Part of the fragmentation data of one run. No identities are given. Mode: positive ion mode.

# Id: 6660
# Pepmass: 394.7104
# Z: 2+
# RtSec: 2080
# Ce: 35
     peak_mz    Intensity
     132.040            5
     243.146            5
     261.124            6
     329.175            2
     371.893           13
     376.854            7
     385.840           52
     528.388           23
     529.494            4
     657.421          100
     658.553           18

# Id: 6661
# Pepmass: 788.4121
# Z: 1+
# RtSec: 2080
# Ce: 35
     peak_mz    Intensity
     269.094            4
     286.258            2
     399.410            3
     400.296            3
     484.275            2
     500.491            3
     501.464            3
     511.357            6
     512.417            9
     528.374           16
     529.387           28
     530.434            7
     629.411            3
     630.491            8
     631.532            3
     640.446            3
     641.382           10
     642.337            4
     657.406           10
     658.466           41
     659.477           24
     660.438            5
     675.585           19
     676.469           64
     677.520           23
     754.649            3
     771.716           18
     772.573          100
     773.556           36

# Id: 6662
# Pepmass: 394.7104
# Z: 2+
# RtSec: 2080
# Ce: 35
     peak_mz    Intensity
     131.981            5
     243.159            5
     244.125            2
     261.109            7
     262.100            2
     329.692            4
     371.454            2
     372.263            9
     372.957            5
     377.350            7
     386.281           69
     528.433           12
     529.447           23
     530.494            4
     657.584           36
     658.457          100
     659.432           18

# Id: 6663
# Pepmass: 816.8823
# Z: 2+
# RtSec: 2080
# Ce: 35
     peak_mz    Intensity
     249.155           33
     400.455           12
     492.177           22
     498.277           59
     501.537           25
     502.590           13
     542.039           42
     587.725           19
     670.079           17
     690.750           14
     696.490           43
     721.006           26
     798.450           55
     799.612          100
     800.473           90
     806.055            8
    1014.378           20
    1180.819           19
    1194.815           22
    1405.371           18
    1517.018           30
    1551.242            5
    1623.494            7
    1631.233           14

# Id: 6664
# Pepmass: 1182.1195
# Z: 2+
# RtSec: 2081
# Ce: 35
     peak_mz    Intensity
    1842.883            6
    1875.135           30
    1876.063            5
    1901.209            7
    1912.929            6
    1913.891           10
    1917.008            6
    1920.603            5
    1930.551            5
    1932.834           78
    1935.819           10
    1938.592            6
    1943.832           14
    1947.740            8
    1951.160            6
    1954.310           42
    1962.671           44
    1971.032           20
    1975.095           19
    1977.751           18
    1979.288            7
    1980.146           49
    1981.004           11
    1982.607            6
    1985.023           18
    1986.725          100
    1987.673            5
    1988.625           10
    1990.877            6
    1992.500            6
    1993.578           16
    1995.856           11
    1996.877           35
    1997.616            5
    1998.440            9
    1999.092           17

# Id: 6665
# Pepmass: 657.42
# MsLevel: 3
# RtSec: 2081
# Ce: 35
     peak_mz    Intensity
     269.299            2
     286.347            3
     371.439            3
     382.445            3
     399.419           10
     500.445           11
     510.375            2
     511.409           13
     528.452          100
     529.554            3
     612.600            4
     613.470            3
     622.378            2
     629.457           72
     639.498           10
     640.432           23
     641.447            2

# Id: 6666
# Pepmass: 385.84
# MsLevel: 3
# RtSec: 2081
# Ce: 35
     peak_mz    Intensity
     243.149           15
     286.343            3
     298.297            5
     320.205            3
     320.979            5
     354.063           14
     362.689           26
     363.557            4
     367.580           11
     371.763           24
     372.463            8
     376.817          100
     379.193            2

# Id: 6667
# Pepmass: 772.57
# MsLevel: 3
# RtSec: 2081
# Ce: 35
     peak_mz    Intensity
     241.186            8
     242.191            6
     252.042            2
     269.224           10
     353.990            3
     382.394            7
     383.373            7
     483.427            5
     484.367            9
     485.464            3
     511.451           37
     512.392           50
     513.567            4
     613.518            9
     623.879            3
     640.513           22
     641.390           66
     642.426           19
     658.422           22
     659.395          100
     660.418           32
     754.486           16
     755.448           11

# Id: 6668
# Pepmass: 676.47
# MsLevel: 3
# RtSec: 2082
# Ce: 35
     peak_mz    Intensity
     269.310            5
     270.020            3
     372.177            3
     382.113            3
     383.205            4
     399.384            5
     400.256            4
     484.111            2
     485.384            2
     495.604            2
     500.714            4
     501.467            5
     511.424            2
     512.329           13
     528.321           15
     529.370           44
     530.377           17
     546.611            5
     547.396           24
     548.379            4
     617.543            3
     630.495            2
     641.580            5
     658.706           22
     659.459          100
     660.433           15

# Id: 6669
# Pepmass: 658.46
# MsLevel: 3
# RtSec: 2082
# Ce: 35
     peak_mz    Intensity
     269.144            4
     286.306            3
     383.254            4
     399.419            7
     400.349            8
     484.527            3
     500.310            4
     501.430           12
     510.250            2
     511.379            6
     512.333           11
     528.411           28
     529.383          100
     530.517            4
     613.469            2
     623.283            3
     629.510            4
     630.490           87
     631.349            3
     640.396           16
     641.455           21

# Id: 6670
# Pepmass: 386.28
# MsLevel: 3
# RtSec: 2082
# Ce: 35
     peak_mz    Intensity
     243.063           12
     244.164            5
     270.340            2
     271.431            4
     287.249            3
     298.644            6
     312.305            6
     320.020            2
     329.883            2
     354.205            5
     355.246            4
     363.141           35
     363.923            4
     368.170           14
     372.261           28
     373.248            4
     377.237          100
     378.056            7

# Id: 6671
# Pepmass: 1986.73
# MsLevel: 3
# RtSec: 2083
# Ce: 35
     peak_mz    Intensity
    1829.779           19
    1863.633           23
    1864.962           84
    1868.894           18
    1870.465           16
    1876.770           11
    1878.426           34
    1883.458           10
    1885.802           17
    1895.804           27
    1916.805           82
    1919.107          100
    1923.897            7
    1925.023           11
    1931.385           17
    1933.339           18
    1934.928           11
    1937.388           19
    1939.041           11
    1942.544            8
    1944.939           30
    1949.835            8
    1951.317           28
    1953.008           14
    1955.444           82
    1956.339            9
    1961.846           54
    1964.194           36
    1967.920           41
    1970.580           16
    1972.815           37
    1973.684           14
    1975.478           32
    1976.231            7
    1978.613           13
    1983.859           36

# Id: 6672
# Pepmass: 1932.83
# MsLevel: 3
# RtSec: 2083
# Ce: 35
     peak_mz    Intensity
    1638.712            4
    1700.837            3
    1703.887            9
    1755.225           16
    1767.571            4
    1778.542            4
    1784.657           11
    1800.495            9
    1802.643           15
    1804.025            4
    1825.771            9
    1830.943            7
    1835.273            3
    1837.995            8
    1844.332           10
    1855.238           16
    1856.812            4
    1857.986            5
    1861.823            4
    1865.136            7
    1870.758            4
    1879.839            3
    1882.881            6
    1885.897           90
    1891.588          100
    1894.252            9
    1899.270           38
    1903.637           17
    1907.078            6
    1910.289            4
    1912.413           19
    1913.243            8
    1918.132           47
    1919.479            4
    1921.359           37
    1928.862           11

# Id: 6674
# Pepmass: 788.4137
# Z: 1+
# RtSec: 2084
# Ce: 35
     peak_mz    Intensity
     241.219            2
     286.178            2
     373.455            2
     382.349            4
     400.402            5
     501.543            3
     502.474            2
     511.230            5
     512.376            7
     513.327            6
     528.433           16
     529.429           25
     530.455           15
     547.412            2
     613.491            3
     614.381            2
     630.456            8
     631.506            6
     640.509            4
     641.471            9
     642.491           10
     657.479           12
     658.435           35
     659.417           41
     660.459           11
     675.421           15
     676.478           63
     677.567           54
     730.449            2
     754.937            4
     771.419            9
     772.482           82
     773.508          100
     774.558            3

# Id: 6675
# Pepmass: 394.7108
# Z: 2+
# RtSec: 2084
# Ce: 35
     peak_mz    Intensity
     131.936            4
     243.128            3
     244.239            2
     261.105            6
     262.122            3
     329.808            4
     372.279           11
     373.000            2
     377.185            7
     386.277           58
     528.377           11
     529.349           17
     530.430            3
     657.404           23
     658.405          100
     659.498           14

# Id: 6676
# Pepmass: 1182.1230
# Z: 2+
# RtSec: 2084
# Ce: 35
     peak_mz    Intensity
    1813.039            8
    1863.957            2
    1870.743            2
    1893.593            2
    1895.767            7
    1897.415            3
    1911.548            2
    1943.970            3
    1946.751            2
    1948.544            3
    1957.741            3
    1963.492            2
    1966.979            7
    1973.360          100
    1977.193            6
    1981.691            8
    1984.051            3
    1985.639           58
    1988.565            5
    1993.046           19
    1998.263           26
    1999.283           10

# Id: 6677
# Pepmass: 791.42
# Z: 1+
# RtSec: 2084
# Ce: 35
     peak_mz    Intensity
     287.331            2
     512.338            4
     513.455            6
     528.360            7
     529.412           16
     530.438           16
     531.488            4
     630.519            3
     631.583           10
     641.704            5
     642.399            7
     643.466            3
     657.528            3
     658.509           11
     659.471           36
     660.483           22
     661.477            5
     675.713            4
     676.702           22
     677.495           50
     678.477           20
     756.676            2
     772.604           15
     773.521          100
     774.586           39

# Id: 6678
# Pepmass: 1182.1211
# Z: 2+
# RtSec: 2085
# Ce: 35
     peak_mz    Intensity
    1889.747            7
    1903.135            9
    1907.632            6
    1915.488            7
    1922.327            4
    1923.700            5
    1927.226           94
    1927.853           21
    1935.524            4
    1939.163            5
    1940.129            4
    1941.539           16
    1946.607            4
    1951.990            6
    1953.838          100
    1958.083           26
    1958.759           20
    1965.205           25
    1966.678           57
    1970.223           11
    1973.129            5
    1974.433            5
    1976.803            7
    1977.616            5
    1979.237            6
    1981.351           25
    1982.123            5
    1983.066           19
    1988.275           14
    1988.957           33
    1990.217            7
    1992.000            4
    1992.892           20
    1993.944           11
    1995.681            7
    1996.478            6

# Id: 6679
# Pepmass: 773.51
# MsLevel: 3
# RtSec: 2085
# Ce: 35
     peak_mz    Intensity
     241.246           10
     242.057            3
     252.020            2
     269.123            4
     270.123            5
     271.221            7
     336.274            5
     382.279            6
     383.178            8
     384.432            4
     401.538            3
     483.326           10
     484.257            3
     485.450            5
     511.285           18
     512.415           30
     513.415           55
     530.831            3
     613.249            2
     614.465            5
     624.114            6
     634.347            3
     640.448            6
     641.616           31
     642.449           78
     658.602           11
     659.390           36
     660.428          100
     755.463           19

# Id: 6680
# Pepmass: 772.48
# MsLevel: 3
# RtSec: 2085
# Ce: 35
     peak_mz    Intensity
     241.103            6
     269.251           10
     270.197            5
     381.889            3
     382.591            5
     383.423            6
     384.304            2
     483.292            2
     484.271            5
     494.365            4
     511.380           27
     512.422           42
     513.398            9
     596.402            2
     613.309           18
     614.535            2
     623.299            4
     640.540           17
     641.418           65
     642.414            8
     658.329           35
     659.427          100
     660.440           19
     754.590           30
     755.611            2

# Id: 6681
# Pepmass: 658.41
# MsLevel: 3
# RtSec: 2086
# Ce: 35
     peak_mz    Intensity
     286.183            3
     287.241            3
     371.335            2
     372.492            3
     381.485            2
     382.474            2
     383.413            5
     399.296            3
     400.374            8
     484.366            3
     501.474            9
     511.179            5
     512.326           11
     528.417           24
     529.392          100
     530.477            3
     599.107            4
     612.420            5
     614.424            2
     623.336            4
     629.783            8
     630.485           76
     640.555           14
     641.429           26

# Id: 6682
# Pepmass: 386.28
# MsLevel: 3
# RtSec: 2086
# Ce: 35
     peak_mz    Intensity
     243.278           14
     265.405            4
     286.075            3
     298.683            3
     312.699            4
     321.072            9
     345.910            2
     354.203            9
     355.129            5
     363.316           13
     368.146           15
     372.170           23
     373.410            4
     377.179          100
     378.368            2

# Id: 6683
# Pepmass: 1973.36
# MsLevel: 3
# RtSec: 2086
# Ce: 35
     peak_mz    Intensity
    1781.007            7
    1833.153           22
    1839.259            6
    1843.610            7
    1871.561           34
    1878.569            8
    1881.964           23
    1889.699            9
    1891.159           25
    1897.104           33
    1898.393            8
    1901.783           10
    1904.266           28
    1913.148           27
    1916.289           24
    1925.406           29
    1927.479           12
    1928.377            6
    1930.704            8
    1933.621           28
    1934.687           78
    1936.550          100
    1938.663           38
    1939.495           18
    1944.388            7
    1949.518            6
    1950.646           13
    1954.312           25
    1955.799            7
    1956.616           39
    1958.468           17
    1959.205           10
    1961.468           71
    1963.545           12
    1965.554           21
    1967.705           14

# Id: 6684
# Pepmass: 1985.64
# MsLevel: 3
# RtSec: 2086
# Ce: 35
     peak_mz    Intensity
    1771.398            2
    1843.096            4
    1851.809            2
    1859.088            2
    1871.946            9
    1874.427            3
    1876.220            5
    1891.648            2
    1896.445            3
    1919.454           51
    1921.617           38
    1926.386           13
    1929.600            2
    1930.374            7
    1931.871           13
    1934.019            4
    1939.498           36
    1945.238            8
    1946.602            3
    1949.231           11
    1952.136           12
    1953.113          100
    1954.779            5
    1957.750            3
    1959.237            4
    1961.408           13
    1963.165            2
    1967.074           22
    1968.954            8
    1972.147            3
    1973.877            5
    1976.323            3
    1977.603           12
    1978.856           29
    1982.170           23
    1984.065            5

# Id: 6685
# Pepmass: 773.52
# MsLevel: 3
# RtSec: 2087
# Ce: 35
     peak_mz    Intensity
     241.209            8
     269.045           11
     270.124            2
     271.269            2
     382.284           10
     383.290            5
     384.328            4
     385.211            3
     467.518            2
     483.247            2
     484.415            2
     485.367            4
     495.370            4
     511.406           12
     512.507           42
     513.416           47
     612.401            6
     614.573            8
     625.440            6
     640.392           11
     641.445           33
     642.494           69
     643.474           12
     659.396           32
     660.423          100
     661.493           31
     692.901            3
     745.173            3
     755.452           21
     756.561            8

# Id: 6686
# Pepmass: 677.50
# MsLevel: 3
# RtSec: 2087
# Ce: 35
     peak_mz    Intensity
     216.131            3
     242.172            3
     269.210            7
     286.199            5
     328.541            3
     340.324            4
     373.038            5
     382.302            4
     383.380            6
     384.461           10
     385.214            3
     400.395            6
     401.346            4
     471.229            3
     494.660            7
     501.394            4
     502.378            6
     510.404            3
     511.624            3
     513.454           18
     514.742            4
     528.789           15
     529.422           28
     530.355           55
     531.570           21
     546.479            7
     547.484           14
     548.472           31
     549.513           19
     618.508            5
     642.442            8
     643.180            4
     657.471            6
     659.889           81
     660.499          100
     661.438           90

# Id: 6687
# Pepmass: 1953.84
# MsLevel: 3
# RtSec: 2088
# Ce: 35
     peak_mz    Intensity
    1714.129           27
    1744.295            6
    1752.854           18
    1789.415            5
    1792.141            4
    1824.655            5
    1827.962            5
    1848.985          100
    1860.521            6
    1868.177           21
    1876.571            5
    1896.359            4
    1903.001           36
    1905.385            9
    1906.096            9
    1907.319           56
    1908.534            6
    1912.382            7
    1914.142           28
    1919.456           25
    1921.314           38
    1922.948           81
    1925.917            7
    1927.736            6
    1930.544           41
    1932.839           28
    1935.902           25
    1937.514           13
    1938.416           14
    1941.408           76
    1943.835           43
    1945.022           27
    1946.901           42
    1949.328           22
    1952.058           15
    1953.855            5

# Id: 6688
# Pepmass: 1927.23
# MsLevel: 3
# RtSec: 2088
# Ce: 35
     peak_mz    Intensity
    1422.181            3
    1724.460            9
    1762.307            2
    1783.702           12
    1808.040            3
    1817.134            2
    1820.530            8
    1862.218           45
    1863.997            3
    1870.297            9
    1887.152           13
    1891.654            3
    1897.473            9
    1901.238           14
    1904.006            4
    1907.312           13
    1908.644            4
    1909.557            8
    1913.332            6
    1916.314            3
    1919.582           28
    1923.446          100
    1925.637           12

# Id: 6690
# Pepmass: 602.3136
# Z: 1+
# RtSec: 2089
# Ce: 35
     peak_mz    Intensity
     228.168            5
     244.068            3
     294.140            2
     339.093            2
     340.127            3
     341.184            2
     357.160           28
     375.194           15
     436.346            2
     452.991            4
     454.186            7
     455.103            5
     471.200           34
     472.237            8
     489.370            4
     522.321            4
     539.249            3
     540.310            7
     550.305            9
     556.231            2
     557.303           11
     566.682            3
     567.318           22
     568.235           22
     584.349           42
     585.284          100

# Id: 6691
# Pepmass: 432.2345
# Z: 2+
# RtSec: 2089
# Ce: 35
     peak_mz    Intensity
     197.121            6
     325.436            2
     334.222            3
     382.909          100
     423.402           21
     649.436            5
     650.551            2
     667.452           30
     668.540            7
     764.499           12
     765.573            3

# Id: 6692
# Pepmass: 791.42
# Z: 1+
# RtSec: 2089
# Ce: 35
     peak_mz    Intensity
     399.265            2
     511.447            2
     512.383            4
     513.407            6
     528.355            8
     529.413           16
     530.389           17
     531.456            3
     630.435            2
     631.482            5
     632.470            2
     641.522            4
     642.429            7
     643.601            2
     657.496            4
     658.448           12
     659.445           36
     660.466           21
     661.557            4
     675.408            3
     676.473           20
     677.498           58
     678.504           18
     755.490            4
     772.666           16
     773.526          100
     774.510           32

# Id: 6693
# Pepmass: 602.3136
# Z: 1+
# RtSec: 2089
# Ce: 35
     peak_mz    Intensity
     228.048            5
     244.219            3
     340.142            4
     341.189            2
     357.216           27
     358.249            4
     375.227           16
     453.401            4
     454.254            6
     455.311            4
     471.255           32
     472.218           11
     473.184            2
     489.255            3
     539.191            3
     540.231            6
     550.284            9
     551.280            2
     556.266            2
     557.334            8
     558.408            3
     566.693            2
     567.330           20
     568.220           23
     569.245            6
     584.347           40
     585.296          100
     586.387           21

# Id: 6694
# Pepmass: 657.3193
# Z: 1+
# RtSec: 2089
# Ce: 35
     peak_mz    Intensity
     286.287            3
     371.404            4
     380.246            3
     382.343            3
     399.392           11
     483.418            4
     500.384           14
     510.575            3
     511.364           12
     528.373          100
     558.463            4
     559.466            6
     612.464            4
     613.515            3
     629.459           77
     639.425           14
     640.370           24

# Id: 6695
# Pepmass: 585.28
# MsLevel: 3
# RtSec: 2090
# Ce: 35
     peak_mz    Intensity
     226.046           10
     226.939            4
     228.150            6
     229.037            4
     244.010           17
     246.266            9
     313.164            4
     339.203           12
     340.209           21
     341.204           29
     357.272           27
     358.077           14
     359.112           33
     407.242            5
     424.476            6
     425.310            6
     426.416           10
     436.224            4
     452.250            4
     453.212           15
     454.259           17
     455.226           15
     456.421            6
     470.312           17
     471.193           13
     472.206           21
     522.155           18
     532.294            4
     539.100            9
     540.181           29
     550.008           44
     556.313            7
     557.310           19
     566.604           23
     567.378          100
     568.346           96

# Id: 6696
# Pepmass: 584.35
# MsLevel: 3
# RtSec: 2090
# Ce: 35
     peak_mz    Intensity
     200.362            3
     228.072            5
     229.088            3
     244.023            3
     246.434            2
     276.363            4
     339.089           32
     340.088            8
     341.218            7
     357.111            7
     358.186            4
     407.352            4
     421.304            2
     452.098            3
     453.347            4
     454.127            5
     455.537            4
     470.341           10
     471.292           20
     471.897            2
     476.241            2
     482.134            2
     499.220            7
     522.339            8
     532.351            8
     538.556            5
     539.538            5
     549.295            6
     550.341           14
     556.280           18
     566.616           36
     567.363          100
     568.217            2

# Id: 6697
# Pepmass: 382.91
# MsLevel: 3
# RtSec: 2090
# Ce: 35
     peak_mz    Intensity
     157.121           14
     184.969           34
     221.599            5
     235.716            9
     278.183            6
     295.141            6
     296.298           10
     303.295           23
     314.152            3
     316.247           10
     317.166           24
     317.816            7
     326.366          100
     328.344            3
     359.812           23
     365.002            3
     367.715            5
     373.811           90
     374.616            4

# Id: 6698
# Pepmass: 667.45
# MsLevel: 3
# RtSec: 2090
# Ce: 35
     peak_mz    Intensity
     217.075            8
     269.181            2
     275.193            9
     277.204            2
     320.129            3
     321.269            2
     338.164           11
     356.179           14
     373.271           41
     434.394           21
     451.382          100
     452.394            8
     465.362            3
     477.270            2
     491.315            9
     508.445           11
     519.182           19
     536.369           34
     537.260            6
     547.558            4
     554.360           63
     555.366            5
     562.395            2
     602.301            3
     604.306            3
     608.163            3
     608.798            4
     614.555            4
     632.347           42
     633.477            3
     637.534           11
     638.630            3
     649.388           10
     650.433            5

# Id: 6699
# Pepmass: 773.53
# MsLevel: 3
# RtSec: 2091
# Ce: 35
     peak_mz    Intensity
     241.164            7
     252.122            3
     269.274            5
     270.162            4
     271.119            3
     305.607            3
     381.391            7
     382.280           14
     383.350            4
     384.167            4
     484.204            2
     485.375            2
     495.148            3
     496.365            2
     497.511            2
     511.444            8
     512.373           33
     513.405           48
     514.370           14
     614.552           10
     615.354            4
     616.349            2
     640.400           11
     641.497           13
     642.384           65
     643.398           26
     658.778            4
     659.459           33
     660.464          100
     661.530           20
     711.269            3
     755.519           20
     756.542           19

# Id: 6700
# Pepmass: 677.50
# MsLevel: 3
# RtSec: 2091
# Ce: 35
     peak_mz    Intensity
     241.163            4
     242.317            3
     269.174            6
     270.296            2
     286.284            3
     357.184            3
     372.566            2
     384.167            5
     401.395            2
     434.387            3
     502.135            3
     512.610            6
     513.444            4
     514.427            6
     528.375           21
     529.344           17
     530.441           41
     531.567           10
     546.370           11
     547.621           15
     548.405           33
     549.334            7
     586.111            2
     625.504            3
     659.348           17
     660.494          100
     661.489           35

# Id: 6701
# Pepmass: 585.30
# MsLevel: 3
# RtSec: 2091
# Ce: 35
     peak_mz    Intensity
     228.133            4
     229.177            5
     244.051           12
     294.141            7
     297.080            4
     339.203           14
     340.181           21
     341.268           22
     342.088            4
     357.347           16
     358.199            8
     359.241           28
     424.226            5
     425.981            7
     437.059            5
     443.174            6
     452.325            9
     453.274            9
     454.369           18
     455.292           15
     456.190            6
     470.366            9
     471.241           14
     472.194           28
     522.312           11
     532.428            4
     538.746            4
     539.349            9
     540.316           21
     549.366            8
     550.236           40
     556.201            5
     557.504           12
     566.385           11
     567.329           81
     568.309          100

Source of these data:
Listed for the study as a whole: food metagenome, blank sample
Acquired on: LTQ-FT (Thermo Fisher Scientific)
Sample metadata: food: Cheeses (processed); organism: food metagenome
Data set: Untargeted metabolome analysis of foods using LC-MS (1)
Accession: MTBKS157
